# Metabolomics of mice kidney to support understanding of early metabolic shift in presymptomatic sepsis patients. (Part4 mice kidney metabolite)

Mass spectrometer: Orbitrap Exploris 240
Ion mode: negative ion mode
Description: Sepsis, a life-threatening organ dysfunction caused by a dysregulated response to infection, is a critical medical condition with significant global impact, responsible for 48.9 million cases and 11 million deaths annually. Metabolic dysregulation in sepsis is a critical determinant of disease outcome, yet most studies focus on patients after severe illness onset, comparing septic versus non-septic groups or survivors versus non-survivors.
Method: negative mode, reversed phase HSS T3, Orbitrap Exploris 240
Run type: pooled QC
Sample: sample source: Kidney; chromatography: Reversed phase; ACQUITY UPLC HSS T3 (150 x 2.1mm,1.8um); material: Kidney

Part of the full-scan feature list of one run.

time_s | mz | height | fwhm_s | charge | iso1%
341 | 393.128 | 1.1e5 | 3 | - | -
341 | 344.182 | 1.0e5 | 3 | - | -
341 | 405.997 | 8.3e4 | 3 | - | -
341 | 230.103 | 6.9e4 | 4 | - | -
341 | 407.193 | 6.0e4 | 3 | - | -
341 | 306.008 | 2.8e5 | 3 | - | -
341 | 316.036 | 2.3e5 | 3 | - | -
341 | 341.984 | 1.9e5 | 3 | - | -
341 | 331.112 | 1.5e5 | 3 | - | -
341 | 343.981 | 1.1e5 | 3 | - | -
341 | 272.162 | 8.7e4 | 3 | - | -
341 | 285.107 | 7.5e4 | 3 | - | -
341 | 308.004 | 7.3e4 | 3 | - | -
341 | 492.247 | 7.0e4 | 3 | - | -
341 | 360.177 | 6.7e4 | 6 | - | -
341 | 307.015 | 6.5e4 | 3 | - | -
342 | 489.182 | 4.0e5 | 3 | 1 | 18
342 | 375.188 | 1.8e5 | 3 | - | -
342 | 438.184 | 1.7e5 | 3 | - | -
342 | 748.437 | 1.2e5 | 3 | - | -
342 | 444.210 | 7.3e4 | 5 | - | -
342 | 489.124 | 6.2e4 | 3 | - | -
342 | 238.969 | 6.0e4 | 3 | - | -
343 | 332.183 | 2.3e5 | 3 | - | -
343 | 246.098 | 1.5e5 | 3 | - | -
343 | 550.252 | 5.9e4 | 3 | - | -
343 | 316.188 | 4.0e5 | 3 | 1 | 17
343 | 541.263 | 3.9e5 | 3 | 1 | 21
343 | 231.135 | 3.2e5 | 3 | - | -
343 | 346.162 | 1.7e5 | 3 | - | -
343 | 219.845 | 1.6e5 | 11 | - | -
343 | 221.842 | 1.2e5 | 11 | - | -
343 | 256.955 | 9.9e4 | 12 | - | -
343 | 441.176 | 7.3e4 | 3 | - | -
343 | 430.181 | 6.8e4 | 3 | - | -
343 | 519.192 | 6.6e4 | 3 | - | -
343 | 569.342 | 5.7e4 | 3 | - | -
344 | 183.848 | 1.7e5 | 11 | - | -
344 | 238.858 | 8.8e4 | 11 | - | -
344 | 389.053 | 8.1e4 | 3 | - | -
344 | 368.995 | 8.0e4 | 3 | - | -
344 | 231.871 | 7.2e4 | 11 | - | -
344 | 379.024 | 6.6e4 | 3 | - | -
344 | 208.065 | 6.3e4 | 3 | - | -
344 | 161.850 | 6.1e4 | 11 | - | -
344 | 257.819 | 5.8e4 | 15 | - | -
344 | 197.890 | 5.7e4 | 12 | - | -
345 | 229.874 | 2.0e5 | 11 | - | -
345 | 712.473 | 1.9e5 | 3 | 1 | 46
345 | 207.837 | 1.4e5 | 11 | - | -
345 | 217.018 | 1.3e5 | 3 | - | -
345 | 170.833 | 1.1e5 | 12 | - | -
345 | 185.845 | 1.0e5 | 11 | - | -
345 | 189.858 | 7.4e4 | 12 | - | -
345 | 338.136 | 7.3e4 | 3 | - | -
345 | 168.836 | 7.3e4 | 12 | - | -
345 | 255.900 | 6.8e4 | 3 | - | -
345 | 240.855 | 6.3e4 | 11 | - | -
345 | 163.847 | 5.8e4 | 11 | - | -
345 | 371.266 | 2.3e5 | 3 | - | -
345 | 385.162 | 1.0e5 | 3 | - | -
345 | 757.364 | 1.0e5 | 3 | 1 | 40
345 | 261.007 | 5.8e4 | 3 | - | -
346 | 279.135 | 2.9e5 | 3 | - | -
346 | 232.119 | 1.3e5 | 3 | - | -
346 | 827.431 | 6.0e4 | 3 | - | -
347 | 471.294 | 1.4e5 | 3 | - | -
347 | 277.119 | 1.4e5 | 5 | 1 | 15
347 | 365.974 | 8.3e4 | 4 | - | -
347 | 273.109 | 7.5e4 | 3 | - | -
347 | 402.980 | 6.5e4 | 4 | - | -
347 | 174.077 | 5.8e4 | 3 | - | -
347 | 281.099 | 3.8e5 | 3 | - | -
347 | 317.020 | 3.6e5 | 4 | - | -
347 | 318.029 | 3.2e5 | 3 | - | -
347 | 254.080 | 2.9e5 | 3 | - | -
347 | 162.982 | 2.9e5 | 9 | - | -
347 | 301.026 | 2.3e5 | 3 | - | -
347 | 528.098 | 1.8e5 | 3 | - | -
347 | 286.091 | 1.8e5 | 3 | - | -
347 | 288.067 | 1.7e5 | 3 | - | -
347 | 445.200 | 1.7e5 | 3 | - | -
347 | 461.172 | 1.7e5 | 3 | - | -
347 | 421.209 | 1.6e5 | 3 | - | -
347 | 378.945 | 1.6e5 | 3 | - | -
347 | 244.100 | 1.5e5 | 3 | - | -
347 | 380.942 | 1.5e5 | 3 | - | -
347 | 146.082 | 1.4e5 | 3 | - | -
347 | 329.998 | 1.3e5 | 4 | - | -
347 | 304.996 | 1.2e5 | 3 | - | -
347 | 313.026 | 9.2e4 | 3 | - | -
347 | 219.101 | 8.9e4 | 3 | - | -
347 | 290.115 | 8.6e4 | 3 | - | -
347 | 354.078 | 8.5e4 | 3 | - | -
347 | 288.156 | 8.0e4 | 3 | - | -
347 | 488.131 | 7.9e4 | 3 | - | -
347 | 380.182 | 7.8e4 | 4 | - | -
347 | 386.016 | 7.8e4 | 4 | - | -
347 | 351.970 | 7.7e4 | 3 | - | -
347 | 403.068 | 7.7e4 | 3 | - | -
